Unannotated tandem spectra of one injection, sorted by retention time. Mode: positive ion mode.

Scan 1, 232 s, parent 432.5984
133.085[100]
177.111[53]
89.058[46]
155.099[37]
80.054[17]
102.069[15]
124.078[15]
146.091[11]
221.138[10]
144.082[9]
199.128[8]
134.088[8]
87.046[7]
164.100[7]

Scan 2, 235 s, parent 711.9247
711.926[100]
89.058[57]
133.086[51]
709.449[30]
700.935[26]
177.110[21]
254.146[19]
709.950[18]
221.137[16]
703.918[11]
155.096[10]
701.437[10]
131.068[8]
159.107[8]

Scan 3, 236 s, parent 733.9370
733.928[100]
133.085[100]
731.460[96]
731.968[60]
89.060[59]
725.423[43]
722.946[42]
177.113[39]
144.078[35]
725.933[35]
723.467[33]
117.091[25]
732.393[25]
134.090[20]

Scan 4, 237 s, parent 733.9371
733.937[100]
89.059[88]
133.085[57]
731.466[54]
731.962[45]
725.422[40]
287.182[28]
117.091[25]
124.079[21]
199.125[21]
500.223[21]
265.170[20]
177.111[19]
144.107[19]

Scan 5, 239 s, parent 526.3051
133.086[100]
89.059[83]
177.112[59]
221.138[34]
232.130[28]
155.099[25]
166.090[24]
188.102[22]
199.127[19]
144.075[17]
102.067[16]
243.152[15]
124.081[15]
146.095[14]

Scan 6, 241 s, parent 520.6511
133.086[100]
89.059[68]
177.112[58]
221.138[35]
124.080[31]
155.098[29]
199.125[29]
102.067[17]
146.093[9]
134.090[9]
117.091[8]
168.107[6]
222.143[6]
279.847[6]

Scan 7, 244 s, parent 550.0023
133.087[100]
89.059[70]
177.113[58]
124.081[40]
199.125[37]
221.136[35]
155.098[30]
146.089[24]
144.075[20]
80.053[17]
175.099[16]
102.067[15]
87.042[14]
168.107[11]

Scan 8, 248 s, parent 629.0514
133.085[100]
177.111[86]
89.059[80]
188.104[33]
221.137[31]
265.164[30]
199.124[26]
166.087[19]
155.100[19]
232.129[18]
254.143[18]
87.043[16]
168.106[15]
134.089[15]

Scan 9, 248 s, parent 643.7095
133.085[100]
89.059[89]
177.111[48]
166.090[45]
643.709[33]
221.139[31]
144.077[25]
642.053[24]
199.122[21]
87.042[18]
232.128[17]
188.103[16]
131.069[15]
636.719[15]

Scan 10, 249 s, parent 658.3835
133.085[100]
89.059[89]
177.111[74]
658.377[67]
265.168[30]
166.091[29]
652.712[22]
276.155[21]
656.743[20]
243.153[19]
210.115[17]
124.079[17]
221.139[17]
651.060[16]

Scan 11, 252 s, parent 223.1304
223.129[100]
173.147[12]
86.097[10]
200.105[10]
213.165[10]
159.099[9]
91.053[7]
126.093[7]
201.086[7]
87.045[7]
134.100[7]
119.042[7]
135.042[7]
150.125[7]

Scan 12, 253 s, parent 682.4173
133.087[100]
221.139[97]
177.113[80]
89.060[64]
155.100[42]
199.126[32]
87.043[21]
102.068[19]
166.094[16]
124.081[16]
144.075[15]
243.152[13]
168.106[13]
113.060[13]

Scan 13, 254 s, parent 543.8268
133.086[100]
89.059[90]
177.113[63]
124.080[30]
102.067[28]
199.126[28]
155.099[22]
188.104[22]
80.054[20]
221.139[18]
146.093[18]
144.077[17]
87.043[17]
168.107[16]

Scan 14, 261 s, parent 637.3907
133.086[100]
89.059[81]
177.112[64]
221.139[35]
146.094[31]
199.126[28]
124.081[23]
155.100[22]
80.054[20]
144.077[19]
210.115[18]
102.067[15]
243.151[15]
232.128[14]

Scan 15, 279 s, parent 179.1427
161.133[100]
119.048[74]
135.113[23]
133.095[19]
154.931[16]
90.948[14]
119.083[14]
91.052[13]
108.081[13]
123.082[13]
121.100[10]

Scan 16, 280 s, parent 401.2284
401.229[100]
399.212[25]
367.003[22]
124.080[16]
115.963[15]
378.005[15]
315.998[15]
119.045[11]
222.963[11]
117.071[10]
181.136[10]
147.116[10]
288.077[10]
320.266[10]

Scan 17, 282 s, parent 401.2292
401.230[100]
399.217[43]
378.011[16]
366.997[15]
131.086[14]
399.298[12]
372.021[12]
382.207[11]
206.080[11]
380.981[11]
125.049[10]
267.178[10]
346.997[10]
349.061[10]

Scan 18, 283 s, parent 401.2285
401.231[100]
399.290[18]
109.106[12]
399.208[12]
377.997[11]
383.237[9]
225.061[9]
206.157[8]
347.002[8]
137.132[8]
369.005[8]
95.083[8]
367.992[8]
380.089[8]

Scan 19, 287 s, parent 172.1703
172.171[100]
130.059[7]
125.134[6]
149.938[5]
150.012[5]
154.967[5]
107.086[5]
153.024[5]
133.063[4]
132.002[4]
141.062[4]
108.911[3]

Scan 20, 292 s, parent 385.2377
385.237[100]
233.145[14]
161.097[10]
145.103[10]
203.142[10]
123.115[9]
383.256[9]
173.095[9]
142.942[9]
183.138[8]
367.222[8]
135.081[7]
217.076[7]
299.681[7]

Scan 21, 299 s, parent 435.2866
435.281[100]
139.046[29]
259.164[15]
415.275[14]
141.055[9]
137.045[9]
390.220[9]
406.258[8]
180.104[8]
162.075[8]
140.053[7]
166.091[7]
416.034[7]
335.281[7]

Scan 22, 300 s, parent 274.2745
274.275[100]
256.259[11]
106.089[6]
259.176[4]
88.072[4]
257.233[3]
109.097[3]
121.074[3]
257.285[3]
201.181[2]
253.127[2]
217.094[2]
167.074[2]
172.951[2]

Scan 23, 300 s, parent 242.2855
242.286[100]
111.078[9]
131.083[8]
111.044[7]
180.913[7]
85.101[7]
132.965[7]
169.051[6]
237.097[6]
195.984[5]

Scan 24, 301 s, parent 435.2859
435.282[100]
139.051[29]
390.223[15]
415.273[11]
433.288[8]
161.094[8]
157.100[8]
432.290[8]
137.042[8]
226.219[8]
385.241[8]
153.145[7]
227.055[7]
432.127[7]

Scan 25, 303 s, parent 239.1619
239.162[100]
233.048[10]
208.973[9]
160.086[9]
86.094[7]
89.059[7]
217.075[7]
164.126[6]
233.027[6]
181.159[6]
199.168[6]
175.002[5]
123.117[5]
215.033[5]

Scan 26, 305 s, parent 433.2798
137.046[100]
433.277[94]
415.272[46]
133.065[39]
134.068[25]
431.242[21]
423.279[18]
416.274[17]
199.152[15]
383.185[12]
173.139[12]
239.086[11]
198.197[11]
258.120[11]

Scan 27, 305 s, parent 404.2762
386.273[100]
404.274[80]
322.250[56]
402.245[52]
279.215[45]
391.282[28]
401.730[27]
297.276[26]
378.994[25]
355.264[24]
372.159[24]
169.099[22]
95.086[20]
179.092[20]

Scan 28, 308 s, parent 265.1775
265.179[100]
187.029[9]
195.934[8]
151.086[7]
123.114[7]
214.070[7]
155.964[6]
226.083[5]
230.160[5]
235.050[5]
178.021[5]
239.045[4]

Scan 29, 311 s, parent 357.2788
357.280[100]
147.116[18]
121.100[15]
95.085[10]
133.098[10]
355.346[10]
157.104[10]
281.147[9]
149.129[9]
119.084[9]
341.249[8]
83.084[8]
175.146[8]
299.155[8]

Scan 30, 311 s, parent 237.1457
237.146[100]
153.826[9]
210.194[8]
89.059[7]
183.060[7]
155.037[6]
177.049[6]
183.114[5]
185.130[5]
219.079[5]
223.102[5]
233.127[5]
203.883[4]

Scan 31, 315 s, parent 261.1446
137.044[100]
200.184[100]
197.081[97]
184.066[92]
185.103[83]
241.728[81]
187.122[72]
125.108[69]
245.057[67]
223.210[64]
153.023[61]
186.995[61]
212.237[58]
230.001[58]

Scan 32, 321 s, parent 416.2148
119.085[100]
135.081[16]
120.089[12]
416.217[4]
281.137[3]
147.066[3]
136.083[2]

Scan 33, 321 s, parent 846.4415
437.194[100]
415.212[39]
119.086[27]
432.237[15]
416.215[11]
438.195[11]
135.079[11]
281.138[10]
120.088[4]
282.144[3]
437.111[3]
433.237[2]

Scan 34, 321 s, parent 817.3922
437.194[100]
505.213[83]
336.170[46]
507.208[46]
353.197[44]
201.184[36]
817.385[32]
506.210[24]
401.226[19]
170.046[19]
167.126[18]
184.155[17]
508.205[17]
438.206[17]

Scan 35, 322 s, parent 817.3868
505.207[100]
353.197[78]
336.169[74]
507.206[53]
437.190[51]
184.157[49]
170.049[46]
201.180[34]
338.167[31]
508.212[30]
142.136[24]
488.176[23]
355.188[21]
506.216[20]

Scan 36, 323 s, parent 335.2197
335.223[100]
135.117[16]
170.051[16]
133.102[11]
279.228[10]
165.128[9]
109.100[9]
83.083[9]
107.050[9]
144.090[9]
283.205[9]
82.067[8]
137.129[8]
280.229[8]

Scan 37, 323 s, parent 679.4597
679.462[100]
369.182[6]
246.079[4]
328.198[4]
676.303[4]
416.247[4]
343.130[4]
377.163[4]
676.354[4]
677.294[4]
222.138[4]
387.186[3]
408.302[3]
324.862[3]

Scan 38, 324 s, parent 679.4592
679.463[100]
147.119[3]
677.382[3]
417.009[3]
166.091[3]
437.198[2]
349.151[2]
677.317[2]
320.164[2]
357.282[2]
133.086[2]
294.819[2]
370.207[2]
654.377[2]

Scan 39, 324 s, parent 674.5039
674.507[100]
221.135[25]
117.091[22]
358.152[21]
361.236[21]
357.159[21]
220.813[20]
337.234[20]
199.127[19]
358.215[18]
175.135[18]
161.120[16]
233.165[15]
335.216[15]

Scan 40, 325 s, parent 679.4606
679.461[100]
357.146[2]
369.146[2]
657.396[2]
80.053[2]
199.097[2]
500.246[2]
322.246[2]
485.283[2]
502.613[2]
177.107[2]
279.162[2]
416.236[2]
648.309[2]

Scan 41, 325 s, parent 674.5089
674.499[100]
337.236[74]
117.089[34]
357.145[28]
252.090[21]
253.111[21]
177.116[20]
282.194[18]
360.218[17]
327.193[16]
662.332[16]
134.086[15]
517.111[15]
199.031[14]

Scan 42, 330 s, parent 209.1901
209.191[100]
191.183[28]
135.119[27]
109.103[21]
123.111[19]
99.087[17]
121.103[14]
176.074[11]
149.088[11]
185.104[10]
149.139[9]
97.100[9]
168.071[7]
96.088[7]

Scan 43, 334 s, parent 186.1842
186.185[100]
167.143[10]
183.990[10]
111.076[9]
97.064[8]
144.102[6]
158.018[6]
148.963[6]
149.133[5]

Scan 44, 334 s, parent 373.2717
355.264[100]
373.270[16]
171.118[16]
187.147[13]
337.247[12]
184.141[12]
81.033[12]
327.226[12]
143.089[11]
211.142[11]
259.170[11]
298.098[11]
356.271[10]
364.216[10]

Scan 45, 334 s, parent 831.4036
505.211[100]
507.213[81]
184.156[77]
336.174[49]
170.046[35]
319.138[30]
201.187[30]
831.399[30]
506.213[26]
167.127[20]
829.060[19]
159.161[19]
142.132[17]
490.184[17]

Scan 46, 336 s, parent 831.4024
505.209[100]
507.208[81]
184.154[67]
336.168[59]
201.180[50]
353.192[45]
170.048[38]
167.130[37]
159.161[29]
319.149[29]
508.207[28]
488.183[23]
831.402[23]
133.076[21]

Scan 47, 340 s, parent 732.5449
732.549[100]
117.089[56]
408.183[36]
124.083[34]
371.155[31]
278.153[25]
715.526[25]
239.160[24]
132.075[22]
253.111[22]
301.105[22]
423.336[22]
425.327[20]
409.293[20]

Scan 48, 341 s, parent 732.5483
732.543[100]
117.090[39]
175.133[29]
233.179[24]
333.098[17]
294.236[17]
131.071[16]
729.287[16]
666.049[15]
151.978[15]
191.987[14]
241.066[14]
467.212[14]
312.259[14]

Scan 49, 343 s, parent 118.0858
118.086[100]
116.063[8]

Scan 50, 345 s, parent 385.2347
385.236[100]
383.220[36]
367.371[12]
369.318[8]
115.085[7]
350.342[6]
368.368[4]
383.366[3]
383.325[3]
116.068[3]
86.097[2]
352.307[2]
113.074[2]
311.243[2]

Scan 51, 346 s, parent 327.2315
131.087[100]
143.085[90]
171.116[90]
133.098[86]
105.070[67]
147.114[64]
91.053[55]
157.099[51]
259.166[51]
199.149[47]
89.058[46]
97.011[45]
125.108[41]
132.090[41]

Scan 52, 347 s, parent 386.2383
367.367[100]
386.235[76]
86.095[38]
369.314[34]
350.343[27]
384.222[27]
116.072[20]
368.371[18]
343.229[9]
351.346[8]
114.072[8]
354.693[8]
177.115[7]
132.092[6]

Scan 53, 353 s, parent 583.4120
583.413[100]
458.328[70]
459.328[20]
581.401[7]
558.029[7]
441.329[7]
566.406[6]
319.126[5]
440.316[4]
133.086[4]
325.252[4]
460.326[4]
195.148[4]
357.273[4]

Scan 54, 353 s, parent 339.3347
339.339[100]
86.094[18]
337.190[7]
81.072[6]
322.312[6]
126.135[5]
165.090[5]
323.307[5]
315.074[5]
273.093[5]
195.113[5]
256.034[5]
185.028[4]
121.065[4]

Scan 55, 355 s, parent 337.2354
337.236[100]
322.307[3]
281.300[3]
170.047[3]
79.056[3]
249.079[2]
119.087[2]
91.075[2]
237.217[2]
335.199[2]
335.279[2]
133.090[2]
167.144[2]
174.040[2]

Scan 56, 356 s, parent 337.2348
337.234[100]
86.095[4]
319.178[4]
335.215[4]
263.155[3]
280.948[3]
137.100[3]
80.021[2]
170.050[2]
137.053[2]
168.080[2]
269.030[2]
299.120[2]
109.098[2]

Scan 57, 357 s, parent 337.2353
337.235[100]
103.129[12]
296.151[11]
335.227[11]
86.096[10]
264.240[9]
322.311[9]
121.104[9]
170.042[8]
185.031[8]
263.172[8]
321.120[8]
322.214[8]
184.158[7]

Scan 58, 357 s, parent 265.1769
265.178[100]
195.046[10]
170.051[10]
247.132[10]
167.125[9]
210.169[9]
125.107[8]
155.976[8]
166.121[8]
165.161[8]
154.037[7]
184.128[7]
115.110[7]
153.022[6]

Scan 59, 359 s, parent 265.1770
265.178[100]
215.224[5]
190.090[3]
228.149[3]
165.162[3]
95.081[2]
204.175[2]
153.027[2]
205.051[2]

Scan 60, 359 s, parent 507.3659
265.177[100]
266.182[22]
184.154[11]
170.050[7]
353.194[6]
159.162[4]
336.172[4]
355.199[4]
172.050[4]
128.025[4]
505.219[3]
383.259[3]
201.179[3]
311.174[3]

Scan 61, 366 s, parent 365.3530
365.354[100]
86.095[14]
103.124[10]
95.088[9]
363.336[9]
131.088[9]
343.156[8]
348.333[8]
311.217[7]
329.247[6]
350.340[5]
221.118[5]
347.260[5]
174.136[4]

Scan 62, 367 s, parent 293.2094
293.210[100]
254.112[4]
117.068[4]
226.159[3]
131.026[3]
257.193[3]
104.051[3]
137.969[3]
277.219[3]
254.059[2]

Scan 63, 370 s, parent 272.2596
272.260[100]
230.251[42]
121.098[15]
95.083[13]
119.088[11]
270.218[9]
255.225[8]
131.032[8]
143.083[8]
87.085[7]
93.068[7]
255.258[7]
125.131[6]
127.111[6]

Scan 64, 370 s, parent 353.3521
353.352[100]
86.093[27]
331.299[7]
336.321[7]
319.720[6]
351.329[6]
279.266[6]
180.002[6]
303.266[6]
117.073[5]
196.172[5]
206.082[5]
278.165[5]
338.325[5]

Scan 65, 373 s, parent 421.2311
421.234[100]
146.984[10]
253.108[9]
419.178[9]
403.347[7]
299.154[6]
273.203[6]
419.238[6]
170.046[6]
180.127[6]
313.216[6]
323.150[5]
355.206[5]
419.341[5]

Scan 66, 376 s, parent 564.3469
89.059[100]
133.086[75]
564.348[66]
177.114[64]
127.148[51]
407.205[45]
166.092[43]
333.220[39]
291.227[34]
210.114[33]
85.099[30]
495.260[30]
232.131[29]
146.093[28]

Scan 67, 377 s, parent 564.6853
177.112[100]
133.085[70]
166.090[63]
89.060[59]
221.138[52]
127.149[50]
188.100[48]
232.129[47]
80.054[46]
85.100[45]
333.219[39]
291.227[34]
121.068[33]
175.098[31]

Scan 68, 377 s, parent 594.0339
89.058[100]
594.035[93]
133.088[68]
451.226[56]
177.110[56]
588.017[44]
144.078[40]
544.317[39]
592.058[39]
221.142[37]
315.191[37]
281.245[36]
407.205[35]
588.691[35]

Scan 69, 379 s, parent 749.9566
749.952[100]
747.471[58]
746.973[48]
747.977[20]
89.060[19]
133.083[12]
177.113[11]
247.203[8]
221.139[8]
87.045[7]
166.089[6]
243.151[6]
291.235[5]
738.946[5]

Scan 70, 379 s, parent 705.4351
702.946[100]
703.449[83]
133.085[33]
184.075[29]
177.112[23]
89.059[18]
694.934[15]
247.206[12]
243.156[9]
291.231[9]
221.139[8]
309.190[7]
87.043[7]
703.582[7]

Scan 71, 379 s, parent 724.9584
724.955[100]
89.060[36]
177.112[33]
133.087[33]
291.229[21]
722.480[18]
407.198[16]
247.208[16]
722.981[15]
165.094[11]
714.490[10]
144.079[10]
199.123[10]
243.146[9]

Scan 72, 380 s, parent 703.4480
703.447[100]
184.073[47]
700.467[40]
89.059[38]
247.204[27]
133.085[27]
694.431[23]
177.111[22]
700.974[20]
243.145[14]
287.174[14]
253.111[14]
695.436[13]
221.139[12]

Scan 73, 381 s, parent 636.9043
636.903[100]
133.084[41]
177.110[35]
628.389[31]
199.125[25]
634.427[23]
247.205[19]
89.059[19]
291.237[18]
102.069[17]
121.065[14]
634.933[13]
155.101[10]
208.142[10]

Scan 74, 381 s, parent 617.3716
617.372[100]
540.006[54]
245.940[36]
393.969[32]
558.016[31]
247.933[29]
289.942[28]
614.894[27]
269.938[25]
455.990[24]
615.390[24]
477.987[24]
413.977[23]
133.085[22]

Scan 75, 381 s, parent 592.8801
592.877[100]
89.060[51]
584.870[43]
584.381[33]
177.117[33]
133.085[32]
221.143[30]
85.100[24]
124.078[24]
247.204[23]
521.802[23]
451.226[23]
199.126[22]
582.398[21]

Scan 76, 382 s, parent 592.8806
592.878[100]
584.867[34]
584.368[31]
177.108[30]
133.087[27]
89.059[25]
590.914[22]
521.798[20]
276.155[16]
85.100[16]
521.300[16]
333.216[16]
247.210[15]
188.101[14]

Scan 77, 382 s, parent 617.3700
540.005[100]
617.372[87]
245.935[47]
393.973[39]
455.986[35]
475.997[31]
558.017[30]
413.977[29]
247.933[28]
477.988[27]
243.942[26]
331.953[26]
246.921[26]
287.946[25]

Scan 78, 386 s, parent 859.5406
859.542[100]
855.594[5]
773.428[4]
856.579[4]
774.439[2]
135.085[2]
254.107[2]
336.164[2]
482.778[2]
857.572[2]
87.042[2]
271.146[2]
524.303[2]
253.116[1]

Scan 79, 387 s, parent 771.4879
771.488[100]
685.373[5]
768.547[4]
767.533[3]
133.084[3]
155.067[2]
686.375[2]
273.221[1]
769.500[1]
589.836[1]
475.143[1]
769.439[1]
507.299[1]
645.361[1]

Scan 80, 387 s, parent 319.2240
319.226[100]
95.090[5]
171.124[4]
127.150[4]
87.040[4]
303.231[4]
107.047[3]
317.217[3]
93.068[3]
283.232[3]
107.086[3]
261.184[3]
264.241[3]
133.085[3]

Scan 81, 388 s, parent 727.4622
727.460[100]
725.370[7]
641.355[3]
724.507[3]
133.082[2]
271.156[2]
545.300[1]
287.189[1]
294.152[1]
725.462[1]
283.240[1]
131.069[1]
391.192[1]
186.085[1]

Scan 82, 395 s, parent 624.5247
622.029[100]
323.256[87]
324.260[17]
540.005[6]
558.017[3]
477.990[3]
331.954[3]
245.937[3]
393.971[3]
475.997[2]

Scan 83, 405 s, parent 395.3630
395.362[100]
159.150[38]
142.123[21]
86.096[20]
371.190[11]
322.314[8]
340.342[5]
160.149[5]
393.220[5]
111.118[4]
375.216[4]
393.349[4]
339.335[4]
300.263[4]

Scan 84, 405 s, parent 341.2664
341.266[100]
86.095[4]
339.341[1]
86.061[1]
339.309[1]
325.325[1]
103.088[1]
322.318[1]

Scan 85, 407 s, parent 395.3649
395.364[100]
159.148[39]
142.126[24]
339.346[18]
86.097[15]
127.148[14]
196.102[12]
195.125[11]
133.091[11]
185.108[11]
393.366[11]
255.104[10]
115.087[9]
289.254[9]

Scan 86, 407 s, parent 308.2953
308.294[100]
133.019[7]
121.102[7]
251.272[6]
223.116[6]
289.277[6]
119.090[5]
166.124[5]
145.052[5]
253.094[4]
279.153[4]
306.294[4]
278.279[4]

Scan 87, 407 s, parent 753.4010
753.405[100]
513.319[23]
751.521[22]
133.087[22]
693.374[20]
507.299[16]
691.356[14]
751.434[13]
751.838[13]
585.370[11]
449.065[11]
511.347[11]
332.790[10]
402.184[10]

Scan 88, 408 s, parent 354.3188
86.096[100]
331.304[62]
336.325[55]
337.329[41]
332.310[27]
313.292[26]
103.120[20]
75.024[19]
115.061[19]
352.337[18]
346.677[15]
151.145[14]
97.099[12]
175.118[12]

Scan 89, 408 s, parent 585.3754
585.373[100]
253.110[34]
254.105[27]
582.896[24]
271.265[19]
574.382[18]
582.315[18]
583.391[17]
166.096[16]
133.084[14]
135.117[12]
287.162[11]
210.116[10]
314.312[10]

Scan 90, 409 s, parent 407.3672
407.362[100]
145.134[72]
128.109[14]
86.095[12]
405.323[10]
405.348[7]
185.080[6]
107.091[6]
263.178[5]
146.136[5]
171.137[5]
365.354[5]
161.130[4]
174.069[4]

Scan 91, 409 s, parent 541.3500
541.346[100]
505.212[43]
89.059[30]
184.156[22]
539.360[21]
133.087[18]
336.172[18]
319.148[17]
507.200[17]
439.261[11]
201.180[11]
221.138[10]
506.210[10]
177.109[9]

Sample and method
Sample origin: Homo sapiens
Acquired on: maXis impact HD
Study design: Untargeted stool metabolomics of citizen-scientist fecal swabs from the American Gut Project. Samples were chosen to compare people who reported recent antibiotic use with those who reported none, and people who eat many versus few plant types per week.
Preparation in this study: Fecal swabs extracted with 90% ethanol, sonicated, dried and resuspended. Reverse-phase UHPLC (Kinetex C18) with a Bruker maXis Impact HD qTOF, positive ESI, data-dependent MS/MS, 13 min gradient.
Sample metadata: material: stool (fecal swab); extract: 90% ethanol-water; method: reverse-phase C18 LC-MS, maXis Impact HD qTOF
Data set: American Gut Phase 1 - Metabolomics
